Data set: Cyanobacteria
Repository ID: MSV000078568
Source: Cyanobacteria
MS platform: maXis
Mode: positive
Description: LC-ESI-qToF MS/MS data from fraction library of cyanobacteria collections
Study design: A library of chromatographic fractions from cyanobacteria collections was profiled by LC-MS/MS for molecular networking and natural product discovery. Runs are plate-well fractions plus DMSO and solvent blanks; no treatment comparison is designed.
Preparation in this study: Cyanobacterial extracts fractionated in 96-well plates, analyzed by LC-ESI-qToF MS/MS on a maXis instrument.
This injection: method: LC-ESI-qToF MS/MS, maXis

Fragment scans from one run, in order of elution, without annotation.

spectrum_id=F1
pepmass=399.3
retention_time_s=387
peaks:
96.7 (I=95)
135.1 (I=89)
156.1 (I=70)
159.0 (I=70)
198.1 (I=86)
227.6 (I=86)
271.2 (I=174)
283.3 (I=153)
290.2 (I=81)
291.1 (I=74)
291.2 (I=74)
303.9 (I=91)
324.4 (I=103)
335.9 (I=86)
397.3 (I=139)
399.0 (I=77)
399.2 (I=95)
399.3 (I=999)
$$$$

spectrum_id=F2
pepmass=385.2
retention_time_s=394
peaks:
98.1 (I=25)
100.1 (I=38)
110.4 (I=25)
179.4 (I=31)
213.4 (I=25)
273.0 (I=25)
305.2 (I=27)
344.7 (I=26)
346.2 (I=33)
353.7 (I=33)
354.6 (I=30)
361.3 (I=29)
372.9 (I=31)
382.3 (I=34)
383.3 (I=55)
385.2 (I=175)
385.2 (I=34)
385.3 (I=999)
$$$$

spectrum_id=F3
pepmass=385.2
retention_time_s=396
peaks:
131.1 (I=22)
151.6 (I=24)
229.1 (I=28)
276.9 (I=32)
279.4 (I=22)
297.7 (I=25)
305.2 (I=26)
318.0 (I=23)
331.2 (I=26)
355.2 (I=23)
365.2 (I=27)
368.8 (I=29)
382.3 (I=25)
383.2 (I=25)
383.3 (I=26)
385.2 (I=190)
385.3 (I=999)
385.5 (I=23)
$$$$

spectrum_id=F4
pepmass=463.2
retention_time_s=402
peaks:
70.6 (I=56)
109.9 (I=47)
113.1 (I=43)
133.1 (I=100)
158.8 (I=47)
177.1 (I=48)
227.0 (I=44)
247.2 (I=55)
273.6 (I=46)
283.2 (I=99)
332.0 (I=52)
365.1 (I=44)
377.4 (I=50)
383.3 (I=65)
399.3 (I=68)
415.2 (I=43)
461.3 (I=43)
463.3 (I=999)
$$$$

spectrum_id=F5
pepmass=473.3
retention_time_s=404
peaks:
147.1 (I=82)
165.1 (I=78)
217.4 (I=78)
237.1 (I=96)
257.2 (I=88)
278.2 (I=84)
288.9 (I=108)
360.9 (I=90)
367.2 (I=78)
371.2 (I=98)
392.4 (I=84)
395.7 (I=94)
422.6 (I=86)
434.3 (I=84)
447.8 (I=82)
471.3 (I=106)
473.1 (I=112)
473.3 (I=999)
$$$$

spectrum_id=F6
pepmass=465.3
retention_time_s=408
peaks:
133.1 (I=150)
134.1 (I=45)
135.1 (I=48)
177.1 (I=67)
183.2 (I=86)
276.1 (I=47)
283.2 (I=373)
284.2 (I=67)
315.3 (I=68)
383.3 (I=84)
384.3 (I=73)
394.8 (I=49)
399.3 (I=62)
400.3 (I=60)
440.2 (I=48)
463.3 (I=999)
465.3 (I=81)
465.4 (I=235)
$$$$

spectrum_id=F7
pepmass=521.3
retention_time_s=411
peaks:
142.9 (I=89)
235.1 (I=78)
267.3 (I=75)
297.2 (I=72)
311.3 (I=81)
395.7 (I=75)
439.3 (I=92)
457.0 (I=71)
464.5 (I=69)
479.2 (I=84)
479.2 (I=99)
480.5 (I=75)
497.2 (I=72)
498.2 (I=83)
499.5 (I=74)
507.5 (I=71)
519.3 (I=203)
521.3 (I=999)
$$$$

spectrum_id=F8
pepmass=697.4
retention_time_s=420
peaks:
214.1 (I=76)
238.8 (I=61)
242.1 (I=65)
288.2 (I=69)
446.8 (I=59)
454.3 (I=84)
463.8 (I=64)
490.7 (I=56)
512.8 (I=61)
594.7 (I=67)
611.7 (I=71)
621.7 (I=60)
622.7 (I=69)
629.2 (I=66)
630.7 (I=65)
649.2 (I=57)
697.4 (I=74)
697.5 (I=999)
$$$$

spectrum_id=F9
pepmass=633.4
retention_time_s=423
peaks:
193.2 (I=70)
252.5 (I=70)
257.2 (I=67)
350.9 (I=76)
377.3 (I=72)
430.9 (I=67)
454.3 (I=64)
473.0 (I=72)
498.9 (I=65)
511.4 (I=84)
512.4 (I=70)
626.5 (I=69)
630.4 (I=165)
630.5 (I=62)
630.9 (I=67)
631.3 (I=114)
631.4 (I=234)
633.4 (I=999)
$$$$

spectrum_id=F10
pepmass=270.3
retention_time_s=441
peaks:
91.1 (I=63)
115.9 (I=62)
121.1 (I=69)
143.0 (I=72)
158.1 (I=62)
159.0 (I=180)
205.2 (I=66)
214.6 (I=72)
214.9 (I=62)
219.1 (I=62)
222.1 (I=70)
225.0 (I=66)
229.2 (I=91)
230.0 (I=70)
248.1 (I=66)
251.2 (I=72)
270.1 (I=62)
270.3 (I=999)
$$$$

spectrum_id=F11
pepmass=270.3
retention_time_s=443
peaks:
51.8 (I=84)
94.7 (I=98)
146.9 (I=106)
199.5 (I=86)
200.9 (I=73)
202.9 (I=89)
210.0 (I=79)
210.4 (I=75)
211.1 (I=83)
223.2 (I=92)
229.0 (I=73)
231.8 (I=79)
232.9 (I=73)
248.6 (I=92)
268.2 (I=94)
270.2 (I=75)
270.3 (I=98)
270.3 (I=999)
$$$$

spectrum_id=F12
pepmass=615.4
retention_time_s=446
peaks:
182.1 (I=86)
203.1 (I=67)
263.1 (I=62)
277.2 (I=60)
285.3 (I=67)
301.2 (I=83)
343.1 (I=73)
359.2 (I=75)
378.1 (I=86)
381.1 (I=60)
381.8 (I=80)
413.4 (I=72)
462.8 (I=60)
473.3 (I=67)
547.8 (I=75)
601.4 (I=68)
607.1 (I=72)
615.4 (I=999)
$$$$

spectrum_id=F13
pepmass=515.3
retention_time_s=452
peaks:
159.2 (I=28)
188.0 (I=27)
242.9 (I=26)
264.1 (I=24)
265.2 (I=31)
311.9 (I=27)
381.7 (I=26)
433.2 (I=33)
437.1 (I=26)
440.5 (I=29)
464.1 (I=27)
472.1 (I=26)
513.3 (I=31)
513.4 (I=37)
515.3 (I=27)
515.3 (I=25)
515.3 (I=27)
515.4 (I=999)
$$$$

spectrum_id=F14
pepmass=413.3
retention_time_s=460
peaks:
146.1 (I=37)
239.2 (I=35)
253.2 (I=37)
256.9 (I=34)
271.2 (I=34)
274.3 (I=36)
288.0 (I=37)
333.2 (I=38)
339.0 (I=43)
344.2 (I=40)
353.9 (I=38)
358.0 (I=49)
364.2 (I=34)
395.4 (I=47)
396.2 (I=40)
411.4 (I=50)
413.3 (I=73)
413.3 (I=999)
$$$$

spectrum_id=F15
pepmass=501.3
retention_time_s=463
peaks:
108.0 (I=79)
159.0 (I=77)
208.1 (I=80)
390.9 (I=122)
404.9 (I=88)
419.4 (I=126)
424.7 (I=76)
425.8 (I=76)
433.6 (I=79)
455.1 (I=80)
465.8 (I=77)
466.3 (I=84)
467.3 (I=139)
474.9 (I=92)
483.4 (I=76)
499.3 (I=95)
501.4 (I=999)
501.5 (I=76)
$$$$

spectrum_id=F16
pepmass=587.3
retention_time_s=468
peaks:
147.1 (I=98)
161.1 (I=102)
187.1 (I=85)
235.1 (I=96)
239.2 (I=87)
264.3 (I=102)
282.1 (I=92)
294.3 (I=90)
367.2 (I=87)
408.8 (I=90)
411.4 (I=999)
429.4 (I=203)
429.4 (I=94)
433.1 (I=81)
480.8 (I=92)
544.3 (I=90)
563.4 (I=96)
587.3 (I=238)
$$$$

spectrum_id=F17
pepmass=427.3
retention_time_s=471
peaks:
129.1 (I=70)
145.1 (I=89)
147.1 (I=58)
150.1 (I=67)
198.1 (I=90)
199.1 (I=67)
220.9 (I=60)
227.0 (I=58)
241.0 (I=60)
243.9 (I=66)
328.2 (I=95)
385.2 (I=72)
387.3 (I=64)
392.3 (I=61)
411.4 (I=69)
413.8 (I=66)
424.3 (I=72)
427.3 (I=999)
$$$$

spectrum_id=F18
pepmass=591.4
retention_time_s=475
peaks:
137.1 (I=76)
263.1 (I=59)
274.2 (I=65)
304.9 (I=60)
393.3 (I=87)
411.4 (I=999)
412.4 (I=433)
413.4 (I=131)
429.4 (I=138)
430.4 (I=74)
487.8 (I=67)
494.6 (I=86)
554.4 (I=61)
588.3 (I=87)
589.3 (I=69)
589.4 (I=589)
591.4 (I=87)
591.4 (I=192)
$$$$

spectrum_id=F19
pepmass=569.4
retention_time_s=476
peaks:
153.1 (I=105)
178.1 (I=89)
227.0 (I=293)
299.1 (I=115)
313.3 (I=109)
362.9 (I=293)
369.2 (I=182)
371.2 (I=121)
383.2 (I=107)
393.4 (I=161)
431.9 (I=91)
435.2 (I=91)
446.3 (I=91)
503.5 (I=139)
503.9 (I=101)
537.0 (I=89)
539.0 (I=91)
569.4 (I=999)
$$$$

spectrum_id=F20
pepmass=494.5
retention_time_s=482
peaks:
159.0 (I=96)
177.1 (I=98)
227.0 (I=210)
242.6 (I=101)
288.9 (I=281)
303.1 (I=91)
307.2 (I=103)
323.7 (I=135)
356.9 (I=132)
362.9 (I=91)
423.3 (I=94)
451.4 (I=94)
464.3 (I=96)
475.7 (I=110)
479.4 (I=114)
487.3 (I=103)
494.6 (I=999)
494.7 (I=100)
$$$$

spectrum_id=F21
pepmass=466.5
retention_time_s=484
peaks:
74.5 (I=76)
134.1 (I=70)
163.0 (I=74)
185.1 (I=90)
226.2 (I=86)
226.9 (I=65)
353.3 (I=139)
394.9 (I=112)
396.3 (I=98)
398.8 (I=65)
412.3 (I=70)
413.0 (I=90)
426.6 (I=73)
435.5 (I=84)
463.3 (I=74)
464.4 (I=73)
464.8 (I=72)
466.5 (I=999)
$$$$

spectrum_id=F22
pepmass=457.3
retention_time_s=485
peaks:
97.1 (I=25)
111.1 (I=33)
223.1 (I=30)
246.0 (I=25)
296.1 (I=33)
306.2 (I=26)
318.2 (I=26)
330.9 (I=26)
353.6 (I=27)
396.2 (I=26)
411.3 (I=26)
411.7 (I=42)
412.9 (I=27)
414.4 (I=25)
425.8 (I=30)
455.1 (I=30)
455.3 (I=28)
457.3 (I=999)
$$$$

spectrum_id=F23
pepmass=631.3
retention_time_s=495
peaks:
128.9 (I=69)
142.1 (I=73)
163.2 (I=78)
183.1 (I=67)
203.1 (I=126)
211.1 (I=64)
227.0 (I=78)
263.7 (I=80)
310.2 (I=78)
413.4 (I=83)
421.2 (I=77)
457.3 (I=72)
469.4 (I=75)
482.3 (I=65)
541.3 (I=70)
629.4 (I=69)
631.3 (I=72)
631.4 (I=999)
$$$$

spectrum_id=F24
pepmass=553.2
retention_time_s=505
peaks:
87.7 (I=51)
142.9 (I=52)
288.9 (I=65)
328.1 (I=58)
346.9 (I=54)
350.3 (I=52)
379.1 (I=53)
420.2 (I=51)
420.9 (I=47)
472.5 (I=49)
488.5 (I=48)
522.2 (I=55)
523.7 (I=53)
528.0 (I=51)
528.9 (I=64)
537.3 (I=65)
551.3 (I=58)
553.3 (I=999)
$$$$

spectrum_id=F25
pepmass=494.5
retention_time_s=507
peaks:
95.9 (I=52)
145.6 (I=57)
159.0 (I=46)
214.5 (I=56)
222.3 (I=72)
224.1 (I=71)
227.0 (I=62)
288.9 (I=205)
312.1 (I=63)
319.4 (I=49)
346.2 (I=67)
383.2 (I=46)
451.3 (I=47)
469.2 (I=57)
492.4 (I=52)
492.5 (I=100)
494.6 (I=999)
494.8 (I=57)
$$$$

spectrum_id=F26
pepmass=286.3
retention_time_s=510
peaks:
97.2 (I=39)
110.6 (I=39)
133.8 (I=38)
141.0 (I=43)
150.0 (I=39)
181.4 (I=40)
198.1 (I=39)
201.9 (I=39)
218.8 (I=42)
220.9 (I=105)
237.9 (I=43)
238.6 (I=36)
267.2 (I=37)
270.5 (I=39)
282.1 (I=39)
284.3 (I=91)
286.3 (I=41)
286.3 (I=999)
$$$$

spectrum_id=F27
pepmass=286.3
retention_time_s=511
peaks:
63.2 (I=43)
99.5 (I=32)
101.6 (I=34)
118.0 (I=46)
120.5 (I=47)
127.9 (I=36)
207.1 (I=34)
207.1 (I=39)
220.9 (I=111)
231.8 (I=36)
234.1 (I=35)
253.6 (I=39)
268.3 (I=84)
284.3 (I=48)
284.3 (I=57)
284.5 (I=41)
286.2 (I=41)
286.3 (I=999)
$$$$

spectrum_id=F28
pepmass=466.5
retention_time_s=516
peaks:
133.1 (I=29)
214.0 (I=33)
227.0 (I=35)
283.2 (I=30)
297.1 (I=30)
301.2 (I=32)
316.3 (I=34)
341.4 (I=31)
350.3 (I=36)
365.8 (I=37)
374.6 (I=32)
379.4 (I=29)
414.3 (I=36)
446.6 (I=37)
464.4 (I=32)
466.3 (I=94)
466.5 (I=999)
466.8 (I=79)
$$$$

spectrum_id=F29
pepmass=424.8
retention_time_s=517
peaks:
125.1 (I=82)
220.9 (I=113)
236.1 (I=97)
288.9 (I=999)
325.1 (I=82)
347.2 (I=117)
349.2 (I=85)
349.7 (I=97)
354.7 (I=84)
372.2 (I=134)
374.2 (I=115)
383.3 (I=137)
391.3 (I=84)
405.3 (I=124)
410.3 (I=84)
423.2 (I=105)
423.3 (I=102)
424.5 (I=85)
$$$$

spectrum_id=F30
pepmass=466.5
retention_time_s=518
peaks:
155.0 (I=40)
159.0 (I=43)
186.0 (I=46)
238.1 (I=39)
249.6 (I=39)
262.9 (I=66)
267.2 (I=44)
285.2 (I=42)
297.3 (I=41)
341.0 (I=45)
367.3 (I=39)
444.6 (I=39)
444.8 (I=48)
466.1 (I=42)
466.3 (I=156)
466.4 (I=56)
466.5 (I=999)
466.8 (I=41)
$$$$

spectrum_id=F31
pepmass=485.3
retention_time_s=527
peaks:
64.4 (I=48)
163.0 (I=42)
225.1 (I=50)
297.2 (I=43)
320.9 (I=52)
349.3 (I=47)
367.3 (I=49)
369.2 (I=50)
370.3 (I=42)
422.3 (I=45)
426.3 (I=42)
441.3 (I=45)
453.3 (I=46)
461.3 (I=47)
482.3 (I=42)
483.3 (I=61)
485.1 (I=68)
485.4 (I=999)
$$$$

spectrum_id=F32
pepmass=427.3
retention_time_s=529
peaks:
58.7 (I=81)
107.1 (I=56)
145.2 (I=68)
159.0 (I=117)
182.0 (I=61)
186.0 (I=57)
215.1 (I=56)
227.0 (I=138)
241.1 (I=63)
288.9 (I=242)
314.2 (I=63)
343.7 (I=67)
415.3 (I=67)
425.3 (I=118)
425.3 (I=112)
425.7 (I=62)
427.2 (I=61)
427.3 (I=999)
$$$$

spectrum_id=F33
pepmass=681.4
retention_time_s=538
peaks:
153.1 (I=58)
196.2 (I=51)
270.0 (I=50)
336.3 (I=89)
375.8 (I=51)
414.4 (I=51)
438.3 (I=102)
449.2 (I=52)
456.1 (I=50)
468.3 (I=48)
475.3 (I=48)
497.3 (I=63)
512.3 (I=51)
520.2 (I=51)
594.5 (I=50)
621.2 (I=49)
630.7 (I=56)
681.5 (I=999)
$$$$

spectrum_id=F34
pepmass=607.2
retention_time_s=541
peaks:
198.0 (I=9)
428.9 (I=9)
447.2 (I=25)
461.2 (I=25)
501.9 (I=10)
505.2 (I=13)
506.2 (I=13)
520.2 (I=14)
533.3 (I=81)
534.3 (I=41)
535.3 (I=104)
536.3 (I=29)
578.3 (I=11)
599.9 (I=10)
604.5 (I=10)
605.4 (I=12)
607.3 (I=999)
607.4 (I=21)
$$$$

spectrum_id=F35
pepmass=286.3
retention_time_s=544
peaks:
87.6 (I=60)
102.5 (I=45)
122.1 (I=47)
170.2 (I=48)
184.9 (I=51)
193.2 (I=55)
194.8 (I=45)
204.6 (I=53)
212.9 (I=42)
214.2 (I=42)
220.9 (I=41)
235.2 (I=49)
237.9 (I=44)
240.9 (I=42)
258.7 (I=54)
284.3 (I=391)
286.3 (I=999)
286.4 (I=43)
$$$$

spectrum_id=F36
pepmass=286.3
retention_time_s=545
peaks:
70.2 (I=43)
116.8 (I=45)
156.9 (I=40)
193.5 (I=41)
219.1 (I=54)
220.9 (I=140)
226.8 (I=54)
230.5 (I=49)
230.9 (I=39)
243.1 (I=40)
266.3 (I=44)
269.2 (I=41)
271.4 (I=44)
284.3 (I=335)
284.7 (I=55)
286.1 (I=40)
286.3 (I=42)
286.3 (I=999)
$$$$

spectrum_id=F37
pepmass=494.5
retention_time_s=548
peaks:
122.0 (I=50)
183.0 (I=50)
220.9 (I=39)
227.0 (I=100)
270.3 (I=44)
271.3 (I=47)
300.9 (I=54)
301.2 (I=45)
368.2 (I=42)
369.2 (I=39)
381.3 (I=49)
382.3 (I=42)
394.4 (I=45)
424.3 (I=41)
424.9 (I=41)
435.8 (I=75)
494.6 (I=999)
494.6 (I=44)
$$$$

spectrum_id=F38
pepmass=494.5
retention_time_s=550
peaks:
120.0 (I=34)
213.1 (I=35)
227.0 (I=81)
264.9 (I=33)
267.9 (I=44)
288.9 (I=39)
356.9 (I=40)
381.0 (I=35)
381.3 (I=38)
382.3 (I=33)
387.8 (I=31)
454.3 (I=35)
460.8 (I=35)
474.1 (I=32)
478.8 (I=35)
492.3 (I=39)
492.5 (I=71)
494.6 (I=999)
$$$$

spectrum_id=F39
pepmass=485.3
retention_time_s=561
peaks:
169.1 (I=37)
205.1 (I=38)
216.9 (I=35)
278.9 (I=40)
288.9 (I=38)
350.9 (I=38)
357.1 (I=35)
395.0 (I=40)
395.2 (I=35)
406.5 (I=39)
424.9 (I=42)
443.3 (I=57)
452.8 (I=40)
477.5 (I=37)
482.3 (I=37)
482.5 (I=48)
483.2 (I=43)
485.4 (I=999)
$$$$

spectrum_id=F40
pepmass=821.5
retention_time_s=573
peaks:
98.6 (I=83)
202.1 (I=178)
226.9 (I=196)
249.2 (I=146)
325.1 (I=105)
326.1 (I=116)
327.1 (I=91)
355.1 (I=87)
362.9 (I=84)
388.3 (I=118)
457.3 (I=91)
498.2 (I=83)
597.4 (I=110)
608.9 (I=87)
623.4 (I=91)
663.4 (I=105)
716.4 (I=81)
821.5 (I=999)
$$$$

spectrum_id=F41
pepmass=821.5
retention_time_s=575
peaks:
159.0 (I=62)
202.1 (I=118)
227.0 (I=229)
229.1 (I=70)
326.1 (I=82)
388.3 (I=69)
430.9 (I=79)
493.3 (I=63)
618.8 (I=65)
623.4 (I=70)
639.4 (I=63)
663.4 (I=74)
664.4 (I=72)
738.2 (I=74)
747.2 (I=63)
819.4 (I=65)
819.5 (I=141)
821.5 (I=999)
$$$$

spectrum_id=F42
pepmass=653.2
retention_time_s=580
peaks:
159.0 (I=72)
422.2 (I=138)
433.3 (I=68)
466.2 (I=85)
503.2 (I=118)
504.3 (I=100)
549.3 (I=122)
550.3 (I=104)
551.3 (I=72)
566.3 (I=190)
567.3 (I=80)
568.3 (I=106)
575.3 (I=92)
594.3 (I=101)
608.3 (I=99)
635.3 (I=88)
651.5 (I=143)
653.3 (I=999)
$$$$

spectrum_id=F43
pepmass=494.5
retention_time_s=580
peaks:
97.1 (I=24)
194.7 (I=27)
220.9 (I=24)
243.3 (I=29)
270.3 (I=37)
318.8 (I=27)
321.1 (I=28)
347.1 (I=33)
366.6 (I=39)
375.2 (I=24)
436.3 (I=26)
438.2 (I=31)
451.8 (I=26)
469.1 (I=28)
487.6 (I=25)
492.3 (I=27)
492.6 (I=30)
494.6 (I=999)
$$$$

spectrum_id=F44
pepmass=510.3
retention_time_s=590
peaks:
189.0 (I=41)
227.0 (I=130)
263.2 (I=46)
306.1 (I=40)
372.3 (I=45)
375.0 (I=46)
411.8 (I=54)
426.8 (I=44)
453.8 (I=51)
500.4 (I=43)
508.3 (I=52)
508.3 (I=42)
508.6 (I=356)
510.3 (I=75)
510.3 (I=999)
510.5 (I=43)
510.5 (I=76)
510.6 (I=110)
$$$$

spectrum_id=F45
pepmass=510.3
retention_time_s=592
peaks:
64.3 (I=47)
166.1 (I=48)
188.1 (I=49)
210.6 (I=48)
227.0 (I=89)
232.1 (I=49)
243.2 (I=50)
264.2 (I=54)
307.9 (I=47)
329.2 (I=107)
374.9 (I=65)
413.3 (I=84)
507.3 (I=51)
507.4 (I=309)
508.4 (I=122)
508.5 (I=60)
508.6 (I=404)
510.3 (I=999)
$$$$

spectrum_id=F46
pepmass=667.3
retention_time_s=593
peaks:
61.7 (I=67)
147.0 (I=77)
174.0 (I=68)
465.2 (I=87)
466.2 (I=68)
599.4 (I=999)
600.3 (I=68)
600.4 (I=566)
601.4 (I=95)
621.4 (I=189)
622.4 (I=99)
663.6 (I=84)
664.3 (I=76)
664.4 (I=100)
664.5 (I=110)
667.4 (I=82)
667.4 (I=90)
667.5 (I=113)
$$$$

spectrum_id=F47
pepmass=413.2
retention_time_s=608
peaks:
53.3 (I=51)
123.0 (I=55)
135.1 (I=71)
143.0 (I=55)
147.1 (I=69)
172.0 (I=62)
260.1 (I=64)
276.9 (I=64)
313.3 (I=52)
320.7 (I=65)
322.6 (I=67)
339.9 (I=52)
371.2 (I=60)
377.4 (I=52)
380.2 (I=59)
410.5 (I=125)
411.5 (I=66)
413.3 (I=999)
$$$$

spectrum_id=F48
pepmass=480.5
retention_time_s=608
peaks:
174.9 (I=74)
194.1 (I=74)
202.0 (I=69)
243.3 (I=79)
254.3 (I=58)
256.3 (I=74)
349.1 (I=74)
413.3 (I=111)
414.3 (I=71)
415.7 (I=69)
441.3 (I=39)
461.7 (I=60)
477.2 (I=63)
480.4 (I=79)
480.6 (I=999)
$$$$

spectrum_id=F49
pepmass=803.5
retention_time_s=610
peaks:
174.9 (I=109)
227.0 (I=299)
301.1 (I=147)
329.2 (I=118)
362.9 (I=133)
410.5 (I=141)
413.3 (I=999)
414.3 (I=627)
497.3 (I=183)
498.9 (I=118)
566.9 (I=130)
569.3 (I=206)
572.4 (I=111)
681.4 (I=368)
682.4 (I=124)
733.5 (I=114)
733.6 (I=135)
761.5 (I=130)
$$$$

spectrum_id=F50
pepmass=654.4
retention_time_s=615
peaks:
191.1 (I=78)
216.9 (I=71)
227.0 (I=147)
295.3 (I=71)
362.0 (I=69)
386.2 (I=74)
437.2 (I=88)
458.2 (I=73)
460.2 (I=71)
533.3 (I=79)
538.5 (I=167)
553.2 (I=79)
555.5 (I=71)
593.3 (I=69)
631.5 (I=91)
636.4 (I=144)
638.4 (I=83)
654.5 (I=999)
$$$$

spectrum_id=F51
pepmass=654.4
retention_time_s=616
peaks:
110.1 (I=67)
142.9 (I=66)
159.0 (I=130)
228.2 (I=69)
330.3 (I=69)
362.9 (I=67)
364.2 (I=86)
376.3 (I=67)
380.9 (I=77)
414.2 (I=74)
451.2 (I=87)
469.2 (I=69)
524.4 (I=74)
621.4 (I=83)
636.4 (I=70)
638.4 (I=100)
651.2 (I=77)
654.5 (I=999)
$$$$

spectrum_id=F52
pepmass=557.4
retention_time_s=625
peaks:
142.9 (I=71)
227.0 (I=47)
386.9 (I=21)
424.9 (I=21)
430.9 (I=29)
432.1 (I=21)
476.3 (I=22)
504.9 (I=21)
553.9 (I=21)
554.4 (I=24)
554.6 (I=21)
554.9 (I=27)
554.9 (I=21)
555.1 (I=39)
555.3 (I=75)
555.4 (I=34)
557.3 (I=125)
557.4 (I=999)
$$$$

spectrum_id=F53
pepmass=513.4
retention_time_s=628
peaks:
49.8 (I=67)
142.9 (I=194)
143.9 (I=49)
159.0 (I=46)
227.0 (I=48)
238.1 (I=57)
289.4 (I=65)
330.8 (I=53)
378.8 (I=60)
442.9 (I=51)
493.6 (I=55)
504.8 (I=48)
510.8 (I=48)
511.3 (I=78)
511.4 (I=52)
511.8 (I=52)
513.4 (I=999)
513.5 (I=48)
$$$$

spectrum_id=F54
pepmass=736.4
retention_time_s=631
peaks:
164.9 (I=88)
180.9 (I=85)
227.0 (I=198)
228.0 (I=84)
230.9 (I=71)
257.1 (I=79)
362.9 (I=76)
430.9 (I=88)
522.5 (I=72)
566.9 (I=98)
569.4 (I=72)
570.4 (I=138)
574.5 (I=98)
575.5 (I=100)
578.4 (I=76)
650.3 (I=76)
682.4 (I=76)
736.5 (I=999)
$$$$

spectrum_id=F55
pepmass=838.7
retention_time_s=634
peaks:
141.0 (I=107)
159.0 (I=491)
222.9 (I=113)
227.0 (I=999)
227.3 (I=100)
228.0 (I=181)
281.2 (I=105)
362.9 (I=242)
430.9 (I=124)
512.4 (I=124)
566.9 (I=231)
570.4 (I=157)
636.4 (I=159)
664.4 (I=102)
690.9 (I=107)
769.5 (I=181)
836.6 (I=150)
836.6 (I=100)
$$$$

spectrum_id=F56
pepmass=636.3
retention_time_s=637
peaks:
158.8 (I=120)
159.0 (I=158)
184.1 (I=118)
227.0 (I=255)
283.3 (I=173)
361.2 (I=126)
362.9 (I=156)
363.9 (I=137)
396.2 (I=148)
430.9 (I=321)
569.4 (I=509)
569.5 (I=130)
570.4 (I=246)
633.5 (I=545)
634.4 (I=409)
634.5 (I=374)
636.4 (I=999)
636.7 (I=141)
$$$$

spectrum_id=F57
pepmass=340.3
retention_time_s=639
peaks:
63.8 (I=64)
95.1 (I=55)
121.1 (I=44)
123.1 (I=53)
137.1 (I=44)
140.9 (I=45)
144.1 (I=59)
200.7 (I=48)
223.3 (I=48)
263.1 (I=50)
266.8 (I=53)
271.3 (I=46)
295.4 (I=46)
296.8 (I=70)
338.3 (I=124)
340.2 (I=45)
340.3 (I=56)
340.4 (I=999)
$$$$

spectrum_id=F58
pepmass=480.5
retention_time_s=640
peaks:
89.2 (I=50)
125.1 (I=48)
188.0 (I=45)
207.0 (I=60)
227.0 (I=56)
230.9 (I=48)
284.3 (I=82)
291.4 (I=49)
311.3 (I=60)
410.9 (I=51)
439.3 (I=55)
441.3 (I=350)
442.3 (I=94)
443.3 (I=45)
478.5 (I=84)
480.3 (I=59)
480.4 (I=60)
480.5 (I=999)
$$$$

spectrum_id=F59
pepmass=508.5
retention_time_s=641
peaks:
142.9 (I=146)
159.0 (I=76)
186.0 (I=87)
198.2 (I=74)
227.0 (I=222)
242.9 (I=79)
256.3 (I=78)
256.3 (I=79)
306.9 (I=127)
318.8 (I=79)
357.9 (I=78)
363.8 (I=90)
441.3 (I=120)
505.3 (I=94)
506.3 (I=81)
506.5 (I=87)
506.5 (I=94)
508.6 (I=999)
$$$$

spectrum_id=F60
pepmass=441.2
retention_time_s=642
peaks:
82.4 (I=48)
136.8 (I=48)
145.1 (I=50)
209.0 (I=55)
227.0 (I=47)
306.9 (I=72)
315.2 (I=64)
371.2 (I=49)
372.2 (I=52)
375.0 (I=49)
377.0 (I=50)
381.2 (I=50)
406.2 (I=50)
408.7 (I=81)
439.5 (I=55)
441.2 (I=54)
441.3 (I=999)
441.4 (I=65)
$$$$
